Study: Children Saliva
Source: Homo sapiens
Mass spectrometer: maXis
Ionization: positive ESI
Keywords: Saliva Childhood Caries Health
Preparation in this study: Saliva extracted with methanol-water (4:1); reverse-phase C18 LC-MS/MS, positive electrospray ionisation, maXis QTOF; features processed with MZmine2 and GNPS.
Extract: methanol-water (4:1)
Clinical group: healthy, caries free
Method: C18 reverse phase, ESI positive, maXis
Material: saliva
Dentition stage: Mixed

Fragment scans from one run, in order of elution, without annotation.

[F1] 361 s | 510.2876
strong (>30%): 177.088 207.098 283.151 359.205
medium (5-30%): 178.090 208.099 253.140 284.156 329.192 360.206

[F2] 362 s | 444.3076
strong (>30%): 399.249
medium (5-30%): 133.086 163.071 199.072 299.163 326.177 387.819 400.249 401.245 427.304

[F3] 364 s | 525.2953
strong (>30%): 177.085 283.150
medium (5-30%): 127.071 207.102 208.100 253.137 329.189 359.195 360.193 377.211

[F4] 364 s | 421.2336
strong (>30%): 363.161 421.237
medium (5-30%): 220.974 268.054 270.257 305.875 309.000 330.135 378.163 401.170

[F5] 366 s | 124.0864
strong (>30%): 124.085
medium (5-30%): 102.030 115.958

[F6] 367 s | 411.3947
strong (>30%): 411.394
medium (5-30%): 98.986 207.098 253.024 256.928 316.243 331.219 391.030 393.157 409.422

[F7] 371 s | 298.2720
strong (>30%): 93.064 97.098 99.082 218.195 221.229 225.203 239.241 279.229 280.249 281.260

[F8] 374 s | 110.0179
strong (>30%): 98.513
medium (5-30%): 88.507

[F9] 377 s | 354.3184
strong (>30%): 113.128 192.084 207.102 245.225 281.242 299.267 313.181 331.305 332.308 354.319

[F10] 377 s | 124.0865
strong (>30%): 124.086
medium (5-30%): 116.977

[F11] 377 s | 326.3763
strong (>30%): 326.375
medium (5-30%): 85.101 190.961 233.210 243.008 271.180 279.846 285.280 296.226 309.259

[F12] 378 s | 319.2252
strong (>30%): 83.084 167.135 177.162 201.876
medium (5-30%): 275.147

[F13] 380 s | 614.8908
strong (>30%): 133.083 175.092 221.147 223.130 291.233 300.194 319.224 554.329 612.409 614.886

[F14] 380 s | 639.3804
strong (>30%): 133.086 165.093 207.098 212.134 341.200 385.236 448.035 523.364 636.900 637.412

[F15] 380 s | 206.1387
strong (>30%): 95.051 170.121 206.137
medium (5-30%): 186.953 189.128

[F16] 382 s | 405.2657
strong (>30%): 97.063 387.257 405.261
medium (5-30%): 101.042 120.995 129.038 147.046 165.053 201.061 388.262

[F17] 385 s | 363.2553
strong (>30%): 99.117 244.884 264.250 305.200 305.247 319.158 321.260 322.227 353.924 357.231

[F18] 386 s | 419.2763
strong (>30%): 419.276
medium (5-30%): 135.081 149.046 156.969 161.061 174.986 341.265 361.270 371.232 385.276

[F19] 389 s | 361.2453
strong (>30%): 103.022 241.215 255.172 281.280 344.223
medium (5-30%): 158.026 234.121 243.208 299.267 324.274

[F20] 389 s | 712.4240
strong (>30%): 366.205 369.206 370.211
medium (5-30%): 129.000 263.195 309.125 312.166 367.202 383.229 710.429

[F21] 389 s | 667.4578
strong (>30%): 366.205 369.205
medium (5-30%): 263.190 265.254 312.168 313.179 369.279 370.210 371.210
weak (<5%): 339.102

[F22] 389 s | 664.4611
strong (>30%): 366.206 369.206
medium (5-30%): 184.069 313.186 315.158 321.178 321.236 342.084 367.247 549.940

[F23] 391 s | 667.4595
strong (>30%): 225.110 303.154 313.192 346.254 359.209 369.207 370.211 371.159 373.260 646.442

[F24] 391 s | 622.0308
strong (>30%): 622.029
medium (5-30%): 321.237 322.239 326.291 331.938 395.982 477.987 485.261 588.392 619.441

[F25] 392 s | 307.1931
strong (>30%): 102.984 120.994 139.003
medium (5-30%): 85.101 104.981 272.872 290.279 290.928 305.141 305.246

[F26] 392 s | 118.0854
strong (>30%): 118.085
medium (5-30%): 107.019

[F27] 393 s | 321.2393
strong (>30%): 321.237
medium (5-30%): 217.861 279.874
weak (<5%): 194.823 279.144 305.247 319.235

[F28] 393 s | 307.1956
strong (>30%): 120.997
medium (5-30%): 97.101 99.137 102.984 139.006 233.113 261.216 272.908 273.251 305.249

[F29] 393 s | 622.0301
strong (>30%): 321.238 622.026
medium (5-30%): 181.158 208.965 267.938 269.933 290.930 351.962 540.002 559.366

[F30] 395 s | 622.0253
strong (>30%): 321.241 622.030
medium (5-30%): 322.241 323.220 324.223 331.949 620.352
weak (<5%): 202.128 207.103 244.140

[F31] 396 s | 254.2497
strong (>30%): 95.089 99.118 111.113 113.125 142.133 149.135 212.246 230.058 237.226 237.249

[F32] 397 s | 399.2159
strong (>30%): 313.172 321.242 341.210 399.212
medium (5-30%): 120.993 123.109 308.290 313.108 322.229 343.215

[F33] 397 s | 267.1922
strong (>30%): 97.006 98.006 109.093 267.195
medium (5-30%): 183.153 192.021 208.074 219.149 225.908 231.216

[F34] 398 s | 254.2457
strong (>30%): 254.246
medium (5-30%): 97.058 109.100 111.113 113.058 126.967 151.152 219.212 237.150 237.227

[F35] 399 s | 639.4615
strong (>30%): 341.213
medium (5-30%): 165.082 196.111 337.230 340.227 500.841 553.288 568.126 590.026 637.447

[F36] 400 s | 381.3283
strong (>30%): 381.329
medium (5-30%): 145.040 192.999 267.096 322.229 335.207 343.213 346.317 364.323 379.248

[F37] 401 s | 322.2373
strong (>30%): 281.209 322.240
medium (5-30%): 151.107 154.047 155.048 173.027 282.216 303.095 317.823 320.296

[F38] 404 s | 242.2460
strong (>30%): 242.247
medium (5-30%): 167.141 187.097 188.916 197.095 198.092 199.991 205.198 215.074 223.195

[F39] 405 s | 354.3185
strong (>30%): 313.299 331.302 354.319
medium (5-30%): 79.024 101.067 111.114 328.996 332.306 339.300 352.149

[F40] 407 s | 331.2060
strong (>30%): 119.085
medium (5-30%): 102.988 120.087 163.045 237.127 249.151 307.215 315.171 329.244 329.264

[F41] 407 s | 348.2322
strong (>30%): 119.086
medium (5-30%): 91.052 164.039 191.142 264.840 286.202 287.203 299.864 329.233 346.219

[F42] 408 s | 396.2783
strong (>30%): 103.019 175.042 361.243
medium (5-30%): 123.081 193.054 208.974 362.245 363.222 363.247 379.258

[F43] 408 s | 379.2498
strong (>30%): 103.019 175.043 193.051
medium (5-30%): 99.059 108.090 177.036 192.034 277.854 361.228 361.249

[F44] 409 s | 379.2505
strong (>30%): 103.021 175.043 361.251
medium (5-30%): 119.017 123.006 159.114 189.150 193.056 294.033 377.243

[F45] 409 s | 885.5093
strong (>30%): 507.271 508.277
medium (5-30%): 228.115 507.225 509.276
weak (<5%): 105.071 505.272 508.210 655.119 691.986

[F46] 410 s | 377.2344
strong (>30%): 119.015 120.996 139.005 191.038
medium (5-30%): 120.021 209.046 307.197 307.233 308.184 377.235

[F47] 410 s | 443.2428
strong (>30%): 443.246
medium (5-30%): 107.085 162.913 166.991 175.016 232.100 287.108 385.198 395.158 397.242

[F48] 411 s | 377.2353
strong (>30%): 119.015 120.995 139.006 191.036 307.196
medium (5-30%): 102.987 140.008 192.036 193.017 209.045

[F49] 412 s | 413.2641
strong (>30%): 386.236 387.240 413.270
medium (5-30%): 173.059 200.041 202.046 227.049 228.055 358.234 387.271

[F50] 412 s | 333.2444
strong (>30%): 86.106 99.115 147.053 172.963 331.225 333.244
medium (5-30%): 169.193 255.147

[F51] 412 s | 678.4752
strong (>30%): 399.216
medium (5-30%): 329.174 333.229 351.160 379.280 381.220 400.223 401.225 637.241 676.453

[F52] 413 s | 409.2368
strong (>30%): 312.172 409.236
medium (5-30%): 169.030 313.180 407.314
weak (<5%): 153.056 167.070 185.082 225.158 407.353

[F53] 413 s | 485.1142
strong (>30%): 485.117
medium (5-30%): 97.101 151.145 211.037 223.069 379.278 399.952 441.141 465.327 482.246

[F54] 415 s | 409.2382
strong (>30%): 170.025 216.036 384.221
medium (5-30%): 198.019 225.025 225.047 243.042 281.228 307.190 385.232

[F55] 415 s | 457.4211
strong (>30%): 211.206 229.216
medium (5-30%): 127.150 190.992 212.202 231.220 308.177 364.361 385.191 399.217

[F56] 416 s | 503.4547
strong (>30%): 503.455
medium (5-30%): 123.116 430.365 501.283
weak (<5%): 181.202 275.275 346.327 364.316 431.370 501.432

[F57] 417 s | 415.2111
strong (>30%): 415.211
weak (<5%): 141.035 155.108 157.032 184.074 277.138 347.994 357.211 399.295 413.241

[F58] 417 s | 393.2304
strong (>30%): 135.011 207.032 225.039
medium (5-30%): 99.120 120.998 177.169 193.016 194.019 283.152 289.189

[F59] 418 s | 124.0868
strong (>30%): 124.085
medium (5-30%): 85.943 115.964

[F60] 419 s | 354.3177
strong (>30%): 191.182 331.302 354.316
medium (5-30%): 113.076 126.091 169.028 217.004 226.067 335.289 352.219
